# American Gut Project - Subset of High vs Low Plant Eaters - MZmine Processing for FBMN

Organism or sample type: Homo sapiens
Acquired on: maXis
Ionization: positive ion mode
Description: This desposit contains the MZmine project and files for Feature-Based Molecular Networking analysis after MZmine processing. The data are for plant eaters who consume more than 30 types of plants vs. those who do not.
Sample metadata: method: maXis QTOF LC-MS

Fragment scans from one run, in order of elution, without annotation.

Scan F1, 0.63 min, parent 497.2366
131.016 <1> 169.998 <1> 247.994 <1> 249.999 <1> 286.135 <1> 321.160 <1> 321.191 <1> 322.104 <1> 383.897 <1> 437.234 <9> 438.234 <3> 448.675 <1> 495.242 <67> 497.237 <100>

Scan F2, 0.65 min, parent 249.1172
104.984 <5> 157.084 <4> 161.065 <19> 163.028 <13> 181.039 <10> 183.081 <9> 190.048 <7> 192.097 <9> 205.092 <5> 207.052 <22> 219.023 <5> 227.083 <5> 233.072 <5> 249.116 <100>

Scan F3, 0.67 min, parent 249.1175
126.042 <8> 139.056 <9> 152.059 <8> 161.066 <10> 163.031 <12> 183.072 <9> 185.077 <7> 188.075 <7> 202.081 <7> 207.054 <16> 222.121 <7> 227.081 <8> 233.071 <19> 249.117 <100>

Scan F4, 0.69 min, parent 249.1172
118.066 <17> 131.068 <13> 131.971 <10> 132.044 <14> 155.053 <12> 177.062 <10> 179.001 <11> 189.041 <20> 190.049 <14> 204.107 <11> 206.948 <10> 207.055 <34> 236.062 <18> 249.117 <100>

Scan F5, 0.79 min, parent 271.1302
112.926 <16> 139.054 <12> 148.059 <11> 156.993 <12> 163.027 <15> 181.042 <20> 189.043 <18> 196.083 <10> 207.052 <17> 217.156 <11> 233.068 <15> 247.024 <12> 251.076 <14> 271.131 <100>

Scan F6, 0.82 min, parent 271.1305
113.038 <4> 139.057 <4> 154.976 <3> 161.067 <4> 163.030 <12> 164.036 <4> 205.035 <4> 207.049 <6> 225.067 <5> 234.003 <4> 240.115 <3> 247.029 <11> 251.079 <17> 271.129 <100>

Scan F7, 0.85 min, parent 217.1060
83.051 <12> 89.061 <12> 98.984 <13> 111.044 <14> 129.091 <12> 153.089 <18> 154.910 <8> 155.069 <11> 170.963 <14> 173.074 <14> 174.082 <12> 191.038 <13> 217.104 <100>

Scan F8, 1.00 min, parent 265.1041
112.044 <8> 137.015 <8> 145.103 <7> 172.080 <8> 192.981 <9> 201.997 <3> 217.132 <11> 247.177 <8> 250.107 <4> 259.102 <8> 265.102 <100>

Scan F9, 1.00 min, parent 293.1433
87.101 <9> 144.074 <8> 163.027 <16> 166.095 <9> 183.079 <8> 201.004 <8> 207.052 <28> 215.756 <8> 235.079 <8> 245.083 <8> 251.079 <17> 259.009 <8> 260.897 <8> 293.142 <100>

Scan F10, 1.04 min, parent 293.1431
93.066 <5> 100.996 <7> 133.087 <6> 139.048 <6> 148.055 <9> 161.044 <6> 161.059 <5> 181.036 <9> 205.091 <10> 227.117 <5> 233.065 <7> 249.117 <5> 251.079 <11> 293.147 <100>

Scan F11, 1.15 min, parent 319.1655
133.093 <13> 174.108 <11> 182.082 <17> 183.098 <12> 213.111 <14> 216.146 <10> 230.115 <20> 245.167 <12> 246.136 <22> 256.134 <11> 257.159 <24> 301.157 <69> 302.161 <11> 319.164 <100>

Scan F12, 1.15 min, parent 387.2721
135.108 <3> 139.080 <4> 174.000 <3> 178.121 <12> 193.092 <4> 205.132 <100> 206.137 <25> 207.140 <4> 214.887 <3> 297.040 <3> 324.096 <4> 337.672 <3> 358.929 <3> 367.284 <3>

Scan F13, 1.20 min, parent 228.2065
90.974 <17> 118.944 <19> 119.940 <15> 141.956 <15> 142.964 <26> 144.923 <22> 146.963 <34> 163.941 <24> 181.952 <93> 186.953 <59> 187.964 <23> 193.121 <15> 204.967 <100> 221.898 <16>

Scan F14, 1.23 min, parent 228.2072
84.956 <12> 114.969 <12> 128.956 <21> 136.951 <13> 146.961 <18> 163.938 <33> 181.950 <100> 182.939 <12> 182.960 <15> 183.155 <38> 186.954 <40> 196.122 <17> 204.971 <49> 217.079 <16>

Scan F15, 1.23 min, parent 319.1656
158.096 <17> 164.070 <21> 171.980 <17> 182.082 <24> 187.098 <16> 196.075 <17> 198.078 <20> 201.102 <26> 227.117 <33> 238.130 <19> 245.127 <26> 257.160 <29> 317.128 <21> 319.164 <100>

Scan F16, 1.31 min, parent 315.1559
91.023 <8> 101.059 <11> 125.087 <5> 181.037 <9> 207.054 <7> 216.193 <6> 231.053 <7> 251.085 <28> 266.912 <14> 285.108 <8> 291.873 <6> 295.079 <7> 303.043 <9> 315.161 <100>

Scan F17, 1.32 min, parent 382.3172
85.066 <20> 120.043 <12> 123.078 <7> 149.025 <6> 156.138 <52> 157.090 <7> 183.150 <100> 184.152 <13> 199.129 <12> 243.132 <8> 244.978 <6> 280.122 <7> 293.197 <12> 349.238 <6>

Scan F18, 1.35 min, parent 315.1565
140.049 <12> 161.065 <17> 163.034 <5> 196.081 <5> 204.053 <5> 205.038 <5> 207.054 <9> 214.042 <5> 233.067 <7> 240.114 <7> 250.050 <7> 251.079 <15> 253.090 <5> 315.157 <100>

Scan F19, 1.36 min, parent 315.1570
89.058 <5> 107.067 <6> 119.000 <4> 133.085 <9> 145.019 <6> 163.038 <6> 179.091 <4> 189.042 <5> 207.053 <7> 251.076 <4> 278.892 <5> 287.341 <4> 291.901 <5> 315.156 <100>

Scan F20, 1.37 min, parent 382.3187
120.955 <5> 156.139 <48> 157.144 <4> 183.149 <100> 184.152 <9> 199.127 <14> 220.141 <5> 224.000 <5> 279.070 <4> 280.118 <6> 293.191 <21> 334.139 <4> 335.153 <4> 339.382 <4>

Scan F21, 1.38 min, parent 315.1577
89.058 <4> 130.087 <3> 181.038 <8> 207.058 <8> 232.049 <4> 251.081 <10> 265.086 <3> 279.029 <4> 285.123 <4> 291.881 <4> 293.154 <4> 302.084 <4> 313.239 <4> 315.157 <100>

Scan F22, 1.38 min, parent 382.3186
116.966 <5> 151.004 <5> 156.139 <35> 157.140 <7> 165.018 <5> 172.045 <7> 183.150 <100> 195.005 <5> 199.130 <12> 224.042 <5> 230.106 <5> 293.202 <11> 310.841 <5> 312.852 <5>

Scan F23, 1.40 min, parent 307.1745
89.060 <100> 93.068 <16> 97.063 <19> 130.067 <21> 132.069 <18> 147.122 <19> 166.093 <42> 245.163 <18> 246.903 <19> 253.137 <20> 283.063 <18> 287.215 <16> 290.151 <21> 305.161 <18>

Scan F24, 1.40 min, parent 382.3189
128.983 <6> 156.138 <26> 183.015 <4> 183.151 <100> 184.151 <12> 199.127 <24> 200.036 <6> 208.028 <5> 240.076 <4> 260.901 <5> 293.189 <5> 302.092 <4> 319.145 <5> 339.222 <5>

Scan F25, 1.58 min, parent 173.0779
84.959 <38> 107.947 <5> 114.039 <12> 125.958 <12> 125.983 <11> 130.937 <11> 132.990 <11> 148.973 <21> 149.941 <31> 150.006 <13> 150.020 <15> 155.112 <11> 161.987 <15> 173.080 <100>

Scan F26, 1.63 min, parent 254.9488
87.043 <11> 126.024 <11> 152.977 <13> 169.939 <15> 170.932 <10> 185.072 <10> 203.937 <10> 207.175 <10> 213.924 <100> 235.953 <12> 237.121 <10> 242.905 <15> 247.922 <10> 253.224 <12>

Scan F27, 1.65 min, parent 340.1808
89.061 <18> 157.086 <10> 161.008 <15> 166.091 <9> 185.079 <10> 202.081 <10> 250.119 <11> 258.981 <13> 291.865 <9> 308.046 <13> 311.886 <11> 314.155 <12> 338.167 <32> 340.179 <100>

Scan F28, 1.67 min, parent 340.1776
89.059 <10> 114.953 <8> 124.081 <9> 184.174 <9> 195.123 <8> 197.137 <8> 236.078 <9> 243.126 <8> 251.080 <16> 254.250 <8> 290.072 <10> 326.874 <10> 337.665 <9> 340.179 <100>

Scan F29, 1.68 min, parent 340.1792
133.084 <11> 175.097 <4> 177.116 <18> 192.074 <3> 228.003 <5> 255.077 <4> 258.103 <3> 270.911 <4> 273.895 <5> 299.062 <4> 323.872 <3> 331.228 <5> 334.865 <3> 340.176 <100>

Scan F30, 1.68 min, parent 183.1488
85.066 <7> 97.968 <42> 113.963 <40> 114.970 <12> 115.979 <15> 131.974 <40> 136.949 <9> 141.962 <36> 149.978 <10> 156.137 <80> 159.970 <100> 176.988 <11> 177.982 <21> 183.151 <55>

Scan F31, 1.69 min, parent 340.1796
125.093 <5> 146.095 <5> 155.015 <5> 164.113 <8> 166.039 <5> 167.919 <7> 195.021 <7> 271.153 <7> 284.098 <5> 301.992 <6> 315.660 <5> 338.145 <6> 338.176 <7> 340.179 <100>

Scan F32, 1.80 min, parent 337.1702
102.068 <12> 122.061 <12> 133.077 <14> 146.024 <12> 196.085 <13> 215.994 <16> 218.099 <12> 227.105 <12> 233.073 <14> 251.084 <37> 265.099 <12> 277.089 <16> 301.817 <12> 337.168 <100>

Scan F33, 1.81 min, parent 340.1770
113.962 <3> 133.088 <6> 146.091 <3> 211.119 <4> 239.137 <4> 260.880 <4> 292.912 <3> 321.122 <4> 327.198 <4> 336.249 <3> 336.700 <3> 338.167 <8> 338.666 <4> 340.180 <100>

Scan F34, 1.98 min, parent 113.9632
90.946 <72> 100.941 <61> 108.957 <48> 113.962 <100>

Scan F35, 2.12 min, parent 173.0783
84.959 <13> 107.946 <11> 118.998 <13> 132.003 <27> 132.971 <8> 136.931 <8> 144.982 <13> 145.065 <14> 148.983 <23> 149.941 <15> 150.015 <42> 159.073 <15> 167.950 <11> 173.079 <100>

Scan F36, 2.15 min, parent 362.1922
89.061 <6> 121.030 <3> 133.086 <6> 149.065 <3> 155.105 <3> 177.110 <5> 178.120 <3> 217.134 <3> 266.919 <3> 351.713 <3> 359.689 <3> 360.182 <7> 360.242 <3> 362.192 <100>

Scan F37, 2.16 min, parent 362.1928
89.060 <5> 90.063 <1> 133.082 <2> 177.113 <3> 182.045 <2> 188.107 <3> 195.062 <2> 240.051 <2> 263.084 <1> 284.132 <2> 308.928 <2> 359.682 <3> 360.186 <2> 362.192 <100>

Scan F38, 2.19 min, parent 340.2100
80.054 <27> 87.044 <4> 89.060 <100> 90.062 <4> 102.071 <13> 124.082 <22> 131.069 <5> 133.085 <62> 134.089 <9> 155.096 <12> 170.919 <4> 177.112 <15> 207.054 <5> 237.055 <5>

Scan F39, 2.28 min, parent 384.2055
87.044 <2> 89.061 <9> 133.087 <7> 144.078 <5> 166.091 <4> 177.114 <6> 178.116 <1> 188.105 <3> 221.142 <2> 251.080 <1> 331.209 <2> 381.694 <6> 382.203 <5> 384.206 <100>

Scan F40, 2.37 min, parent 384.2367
80.054 <12> 87.045 <7> 89.059 <92> 102.068 <14> 107.069 <6> 111.076 <9> 117.092 <4> 124.080 <19> 133.085 <100> 146.095 <9> 151.094 <5> 177.110 <19> 221.139 <6> 269.012 <5>

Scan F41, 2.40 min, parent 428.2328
89.060 <20> 102.068 <4> 124.083 <6> 133.085 <11> 134.087 <3> 144.077 <5> 166.090 <9> 177.111 <7> 188.101 <3> 232.122 <3> 283.171 <2> 425.725 <6> 426.230 <3> 428.232 <100>

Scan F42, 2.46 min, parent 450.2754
80.054 <29> 87.043 <7> 89.060 <100> 102.069 <14> 124.079 <17> 133.087 <61> 134.090 <11> 155.100 <14> 166.096 <10> 177.113 <27> 218.127 <6> 321.126 <9> 407.124 <6> 447.239 <8>

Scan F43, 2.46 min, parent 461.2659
87.046 <16> 89.059 <91> 102.067 <14> 133.085 <100> 144.077 <51> 146.098 <16> 155.104 <15> 166.092 <25> 177.112 <54> 188.105 <32> 251.088 <12> 415.294 <12> 446.327 <29> 459.281 <27>

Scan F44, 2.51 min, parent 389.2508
89.061 <7> 91.055 <13> 108.086 <6> 117.065 <8> 129.059 <8> 132.081 <8> 133.100 <8> 149.021 <7> 177.168 <6> 253.107 <6> 280.099 <6> 387.164 <7> 387.208 <11> 389.253 <100>

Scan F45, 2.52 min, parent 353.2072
91.055 <5> 94.060 <4> 124.078 <8> 136.074 <23> 137.079 <5> 157.083 <4> 163.988 <5> 164.070 <46> 165.076 <8> 173.125 <4> 182.080 <100> 183.083 <10> 201.027 <5> 351.143 <14>

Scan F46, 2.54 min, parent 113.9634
90.947 <100> 91.494 <3> 108.958 <15> 113.962 <61>

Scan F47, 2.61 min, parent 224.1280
98.974 <4> 125.068 <7> 126.118 <11> 131.975 <8> 139.055 <11> 149.083 <8> 151.094 <9> 152.110 <13> 159.963 <8> 179.022 <10> 195.091 <13> 208.136 <7> 224.129 <100>

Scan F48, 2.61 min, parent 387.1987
117.050 <4> 124.089 <10> 133.063 <5> 133.102 <5> 171.106 <4> 193.120 <5> 197.090 <5> 223.100 <5> 370.259 <5> 385.182 <14> 385.229 <15> 385.285 <5> 385.347 <7> 387.199 <100>

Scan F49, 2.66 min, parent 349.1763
129.071 <13> 170.088 <12> 199.131 <16> 200.093 <13> 201.138 <19> 229.134 <43> 243.111 <15> 255.111 <14> 257.129 <84> 258.134 <15> 285.124 <40> 303.134 <100> 304.140 <38> 347.232 <13>

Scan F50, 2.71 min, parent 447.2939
89.060 <3> 130.065 <4> 133.084 <3> 149.112 <3> 155.090 <3> 166.065 <3> 193.083 <4> 284.103 <4> 302.157 <3> 387.192 <3> 445.223 <4> 445.271 <7> 445.311 <7> 447.293 <100>

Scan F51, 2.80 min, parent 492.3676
120.089 <3> 128.071 <14> 140.106 <4> 147.115 <4> 156.102 <5> 281.227 <4> 299.239 <4> 456.348 <3> 474.357 <100> 475.359 <24> 476.363 <3> 489.264 <12> 490.269 <5> 492.364 <9>

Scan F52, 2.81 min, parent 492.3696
107.087 <5> 119.084 <4> 128.070 <12> 129.077 <4> 173.133 <5> 189.166 <4> 215.129 <4> 299.238 <5> 474.359 <100> 475.358 <23> 476.357 <4> 489.271 <9> 490.361 <4> 492.369 <11>

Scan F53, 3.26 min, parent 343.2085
137.098 <3> 183.178 <5> 205.015 <3> 221.156 <4> 223.168 <3> 227.873 <3> 233.136 <3> 240.233 <49> 314.194 <2> 318.187 <3> 332.695 <4> 341.240 <3> 341.672 <3> 343.208 <100>

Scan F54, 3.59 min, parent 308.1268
117.090 <3> 151.007 <4> 163.134 <5> 169.064 <3> 195.024 <4> 238.907 <3> 269.029 <2> 293.174 <2> 306.163 <5> 308.128 <100>

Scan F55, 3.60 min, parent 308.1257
91.056 <4> 95.084 <4> 105.049 <6> 106.069 <7> 119.088 <5> 147.120 <9> 151.112 <5> 165.093 <8> 179.176 <4> 235.222 <6> 237.231 <5> 269.141 <5> 271.154 <5> 308.127 <100>

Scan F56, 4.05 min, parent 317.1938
86.096 <36> 87.099 <4> 112.075 <11> 135.044 <100> 136.046 <6> 149.058 <2> 159.080 <2> 168.139 <5> 187.076 <2> 189.089 <2> 194.154 <13> 213.090 <5> 231.101 <10> 317.192 <17>

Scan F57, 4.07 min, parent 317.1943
86.096 <57> 112.074 <5> 113.079 <3> 135.044 <100> 136.049 <5> 159.081 <2> 161.061 <4> 168.138 <5> 183.082 <3> 187.074 <4> 194.156 <9> 213.091 <5> 231.100 <8> 317.196 <12>

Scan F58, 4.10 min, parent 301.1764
83.085 <8> 85.030 <9> 110.071 <10> 119.099 <10> 123.044 <8> 133.100 <7> 143.083 <9> 177.114 <8> 209.195 <7> 226.082 <9> 279.114 <8> 287.197 <17> 297.102 <20> 301.175 <100>

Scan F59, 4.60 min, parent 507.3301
86.100 <2> 89.058 <4> 95.085 <4> 119.085 <2> 133.088 <4> 161.135 <2> 171.066 <3> 193.120 <3> 227.201 <5> 271.268 <3> 504.330 <4> 505.304 <5> 505.330 <4> 507.327 <100>

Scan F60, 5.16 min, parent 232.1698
144.078 <12> 158.096 <5> 161.884 <4> 162.087 <4> 184.116 <5> 202.120 <9> 212.200 <3> 216.139 <9> 217.147 <9> 232.170 <100>
